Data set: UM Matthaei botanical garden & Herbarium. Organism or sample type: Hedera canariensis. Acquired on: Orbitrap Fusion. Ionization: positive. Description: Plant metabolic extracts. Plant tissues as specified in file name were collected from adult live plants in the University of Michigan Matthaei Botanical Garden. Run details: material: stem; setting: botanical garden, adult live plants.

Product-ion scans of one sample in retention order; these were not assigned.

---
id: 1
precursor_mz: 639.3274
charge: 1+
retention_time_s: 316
productMz: [85.029,137.059,145.049,147.044,179.070,197.080,281.201,477.273,639.326]
height: [46,64,24,28,105,29,1000,23,427]

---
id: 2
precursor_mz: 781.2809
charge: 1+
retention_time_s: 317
productMz: [63.046,85.116,94.958,165.054,175.040,188.071,207.065,280.134,311.103,330.815,335.138,340.151,343.128,351.107,363.133,369.115,378.132,381.146,381.216,382.221,383.223,395.161,396.141,413.168]
height: [21,21,24,62,109,129,1000,30,67,28,52,39,69,94,54,27,37,40,68,93,53,106,111,213]

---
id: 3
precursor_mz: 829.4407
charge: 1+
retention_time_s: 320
productMz: [202.122,262.145,337.190,338.174,355.201,397.212,415.222]
height: [22,33,191,34,45,547,1000]

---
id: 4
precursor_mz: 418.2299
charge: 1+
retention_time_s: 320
productMz: [93.086,94.861,98.129,110.097,167.070,168.075,181.050,202.122,203.127,204.129,206.143,239.049,243.109,263.147,264.149,265.152,323.173,338.192,339.179,340.178,341.183,356.204,357.205,358.210,397.232,397.732,400.195,418.231]
height: [9,8,9,12,16,10,14,14,27,16,11,13,10,22,18,28,15,13,40,19,124,25,14,102,20,12,44,1000]

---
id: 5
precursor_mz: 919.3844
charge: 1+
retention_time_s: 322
productMz: [68.028,323.177,365.184,381.180,382.188,383.197,399.684,547.243,598.827,609.319,649.956,757.325,919.389]
height: [62,109,97,282,553,473,78,231,80,92,76,114,1000]

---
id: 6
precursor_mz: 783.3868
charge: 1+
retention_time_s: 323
productMz: [62.886,78.870,85.029,137.060,138.128,160.007,161.059,175.075,179.071,187.075,199.075,279.099,291.102,311.127,323.127,341.139,425.375,644.921,708.134,783.386]
height: [30,35,43,1000,44,32,160,312,63,87,53,194,79,973,443,131,40,37,42,214]

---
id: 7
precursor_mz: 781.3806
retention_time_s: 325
productMz: [175.180,179.994,213.895,297.940,337.727,366.189,383.195,396.203,399.188,413.206,456.443,456.528,476.862,592.958,745.580,745.701]
height: [40,48,54,50,111,71,1000,87,71,998,64,58,66,75,128,94]

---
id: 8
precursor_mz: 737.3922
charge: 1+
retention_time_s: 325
productMz: [339.206,355.201,383.195,399.190]
height: [1000,169,80,157]

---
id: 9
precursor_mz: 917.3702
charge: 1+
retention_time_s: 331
productMz: [153.054,159.977,233.009,328.154,377.762,443.855,470.001,527.218,917.368]
height: [128,53,52,1000,57,54,57,119,220]

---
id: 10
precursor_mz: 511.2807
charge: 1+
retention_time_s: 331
productMz: [60.037,98.040,124.112,279.077,298.067,308.223,336.255,337.263,349.116,353.222,414.217,449.280,493.232,511.286]
height: [8,9,12,12,11,21,135,106,12,10,16,11,255,1000]

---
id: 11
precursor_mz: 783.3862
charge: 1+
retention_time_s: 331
productMz: [62.061,132.850,137.060,161.059,163.075,167.842,175.075,187.075,199.074,279.101,291.102,311.127,323.127,337.730,337.764,475.184,745.619,783.390]
height: [45,69,1000,195,229,74,836,82,118,171,134,769,606,113,106,84,126,356]

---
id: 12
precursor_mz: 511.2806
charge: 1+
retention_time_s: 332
productMz: [53.030,163.810,203.825,254.923,308.223,336.256,337.263,353.222,370.864,409.210,414.215,493.232]
height: [25,41,34,37,34,131,101,55,36,40,55,1000]
